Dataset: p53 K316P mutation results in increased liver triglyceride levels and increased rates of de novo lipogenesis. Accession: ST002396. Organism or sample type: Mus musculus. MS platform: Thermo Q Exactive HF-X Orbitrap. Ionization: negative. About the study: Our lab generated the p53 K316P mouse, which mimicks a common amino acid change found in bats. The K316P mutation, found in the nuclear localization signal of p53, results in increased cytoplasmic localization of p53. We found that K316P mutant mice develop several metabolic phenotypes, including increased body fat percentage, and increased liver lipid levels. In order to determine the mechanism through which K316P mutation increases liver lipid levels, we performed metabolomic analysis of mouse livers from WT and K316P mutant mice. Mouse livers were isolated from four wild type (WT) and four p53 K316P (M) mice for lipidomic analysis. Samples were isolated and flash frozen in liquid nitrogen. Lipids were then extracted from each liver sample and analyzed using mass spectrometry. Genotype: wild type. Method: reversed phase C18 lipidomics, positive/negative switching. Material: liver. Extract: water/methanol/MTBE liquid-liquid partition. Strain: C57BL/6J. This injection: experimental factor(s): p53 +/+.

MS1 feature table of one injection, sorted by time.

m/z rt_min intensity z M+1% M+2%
445.010 4.41 9.8e4 - - -
302.031 4.41 9.3e4 - - -
440.999 4.43 1.4e5 - - -
435.007 4.43 1.1e5 - - -
863.507 4.45 3.0e5 1 45 -
447.007 4.45 1.2e5 - - -
322.994 4.45 1.2e5 - - -
355.000 4.45 1.1e5 - - -
351.007 4.45 1.1e5 - - -
457.010 4.45 1.1e5 - - -
396.991 4.45 1.0e5 - - -
318.982 4.45 9.9e4 - - -
519.027 4.45 9.5e4 - - -
1185.833 4.48 1.4e5 - - -
1216.834 4.48 1.3e5 - - -
894.045 4.48 1.2e5 - - -
403.001 4.48 1.1e5 - - -
630.044 4.48 9.6e4 - - -
465.017 4.48 9.6e4 - - -
451.019 4.48 8.8e4 - - -
284.020 4.50 1.3e5 - - -
236.996 4.50 8.9e4 - - -
361.011 4.50 7.2e4 - - -
1201.839 4.52 1.4e5 - - -
348.991 4.52 8.5e4 - - -
862.604 4.54 4.2e5 1 50 -
356.998 4.54 9.8e4 - - -
247.000 4.54 9.7e4 - - -
495.008 4.56 9.4e4 - - -
340.985 4.56 8.1e4 - - -
423.008 4.58 1.4e5 - - -
216.989 4.61 1.1e5 - - -
845.073 4.63 1.9e5 - - -
286.993 4.63 1.7e5 - - -
863.625 4.63 1.3e5 - - -
431.103 4.66 3.1e5 - - -
573.332 4.66 2.2e5 - - -
442.257 4.66 1.5e5 - - -
351.221 4.66 1.3e5 - - -
863.536 4.68 3.9e5 - - -
322.214 4.68 2.4e5 - - -
267.153 4.68 1.8e5 - - -
653.265 4.68 1.6e5 - - -
298.994 4.68 1.6e5 - - -
788.514 4.68 1.4e5 - - -
386.988 4.68 1.2e5 - - -
371.221 4.68 1.1e5 - - -
250.995 4.68 9.1e4 - - -
267.144 4.71 7.4e5 - - -
421.227 4.71 7.1e5 1 27 -
425.259 4.71 5.5e5 - - -
279.164 4.71 4.7e5 - - -
608.267 4.71 4.3e5 - - -
439.135 4.71 3.6e5 - - -
307.195 4.71 2.6e5 - - -
804.264 4.71 2.3e5 - - -
382.236 4.71 1.9e5 - - -
242.986 4.71 1.6e5 - - -
341.109 4.71 1.4e5 - - -
248.996 4.71 1.1e5 - - -
405.017 4.71 1.0e5 - - -
449.004 4.71 1.0e5 - - -
429.106 4.73 3.8e5 - - -
704.338 4.73 3.1e5 - - -
558.334 4.73 3.0e5 - - -
585.353 4.73 2.7e5 - - -
629.504 4.73 2.7e5 - - -
449.164 4.73 2.5e5 - - -
218.732 4.73 2.2e5 - - -
474.287 4.73 1.9e5 - - -
627.488 4.73 1.6e5 - - -
373.011 4.73 1.5e5 - - -
669.053 4.73 1.5e5 - - -
358.995 4.73 1.3e5 - - -
1091.726 4.75 9.5e5 1 63 27
441.254 4.75 6.4e5 - - -
636.351 4.75 6.3e5 - - -
1159.715 4.75 3.9e5 - - -
218.736 4.75 3.8e5 - - -
1227.701 4.75 3.7e5 1 63 -
1616.091 4.75 3.1e5 - - -
736.276 4.75 3.0e5 - - -
469.284 4.75 3.0e5 - - -
713.286 4.75 2.9e5 - - -
668.288 4.75 2.2e5 - - -
513.311 4.75 2.2e5 - - -
455.014 4.75 1.9e5 - - -
509.289 4.75 1.9e5 - - -
780.605 4.75 1.8e5 - - -
461.004 4.75 1.6e5 - - -
297.244 4.75 1.4e5 - - -
255.233 4.75 1.3e5 - - -
579.052 4.75 1.1e5 - - -
337.206 4.77 1.1e6 1 22 -
297.153 4.77 1.0e6 1 24 -
381.232 4.77 7.6e5 - - -
329.249 4.77 5.0e5 - - -
485.280 4.77 4.2e5 1 35 -
242.176 4.77 3.6e5 - - -
365.164 4.77 3.4e5 - - -
862.625 4.77 3.4e5 - - -
323.190 4.77 3.0e5 - - -
639.533 4.77 2.7e5 - - -
637.517 4.77 2.3e5 - - -
367.217 4.77 2.1e5 - - -
534.357 4.77 1.9e5 - - -
411.242 4.77 1.7e5 - - -
235.926 4.77 1.5e5 - - -
523.002 4.77 1.2e5 - - -
463.001 4.77 1.1e5 - - -
473.283 4.80 6.5e5 - - -
302.207 4.80 3.0e5 - - -
529.306 4.80 2.9e5 - - -
365.237 4.80 2.0e5 - - -
537.017 4.80 1.1e5 - - -
594.379 4.82 3.0e5 - - -
863.550 4.82 2.9e5 - - -
863.613 4.82 1.4e5 - - -
475.001 4.82 1.1e5 - - -
380.997 4.82 1.1e5 - - -
355.020 4.82 8.5e4 - - -
480.151 4.85 3.6e5 - - -
482.148 4.85 2.7e5 - - -
320.998 4.85 1.0e5 - - -
832.478 4.87 9.2e5 1 58 -
431.013 4.87 1.0e5 - - -
368.998 4.87 7.7e4 - - -
487.020 4.89 1.3e5 - - -
218.743 4.89 1.3e5 - - -
492.992 4.89 1.2e5 - - -
236.996 4.89 1.1e5 - - -
268.986 4.89 1.1e5 - - -
381.016 4.89 9.2e4 - - -
495.028 4.89 7.9e4 - - -
340.984 4.91 9.6e4 - - -
250.936 4.91 9.0e4 - - -
616.286 4.91 8.2e4 - - -
389.005 4.91 7.4e4 - - -
548.299 4.94 4.1e5 1 43 -
451.002 4.94 1.3e5 - - -
481.333 4.94 1.2e5 - - -
304.984 4.94 1.2e5 - - -
433.011 4.94 1.1e5 - - -
348.991 4.94 9.7e4 - - -
656.524 4.96 2.6e5 - - -
809.639 4.96 1.2e5 - - -
437.023 4.96 1.0e5 - - -
403.002 4.96 9.6e4 - - -
365.004 4.96 9.0e4 - - -
353.004 4.96 8.5e4 - - -
490.996 4.96 8.4e4 - - -
334.994 4.96 8.2e4 - - -
279.233 4.98 3.0e5 - - -
405.106 4.98 2.8e5 - - -
580.235 4.98 2.8e5 - - -
407.104 4.98 1.8e5 - - -
782.618 4.98 1.8e5 - - -
286.993 4.98 1.4e5 - - -
570.207 4.98 1.3e5 - - -
416.998 4.98 9.9e4 - - -
399.008 4.98 8.6e4 - - -
240.990 4.98 8.1e4 - - -
439.001 4.98 7.4e4 - - -
460.348 5.01 1.9e5 - - -
307.000 5.01 1.4e5 - - -
485.005 5.01 1.1e5 - - -
843.066 5.01 1.0e5 - - -
435.006 5.01 1.0e5 - - -
463.002 5.01 8.9e4 - - -
413.024 5.01 7.2e4 - - -
441.204 5.03 3.3e5 1 35 -
487.001 5.03 1.2e5 - - -
545.005 5.03 1.2e5 - - -
452.998 5.03 8.2e4 - - -
449.376 5.06 2.4e5 - - -
302.031 5.06 1.2e5 - - -
473.004 5.06 1.2e5 - - -
1800.128 5.06 1.2e5 - - -
506.326 5.06 1.2e5 - - -
683.045 5.06 1.1e5 - - -
336.991 5.06 1.1e5 - - -
415.001 5.06 1.1e5 - - -
278.987 5.06 1.0e5 - - -
425.023 5.06 8.7e4 - - -
322.993 5.06 8.6e4 - - -
863.544 5.08 3.9e5 - - -
218.739 5.08 2.8e5 - - -
1201.840 5.08 1.6e5 - - -
379.001 5.08 1.1e5 - - -
430.995 5.08 1.1e5 - - -
471.026 5.08 1.0e5 - - -
862.544 5.08 1.0e5 - - -
475.001 5.08 9.3e4 - - -
488.998 5.08 9.0e4 - - -
296.997 5.08 8.6e4 - - -
250.995 5.08 8.2e4 - - -
515.014 5.08 7.8e4 - - -
343.000 5.10 1.1e5 - - -
328.984 5.10 8.4e4 - - -
229.072 5.10 7.5e4 - - -
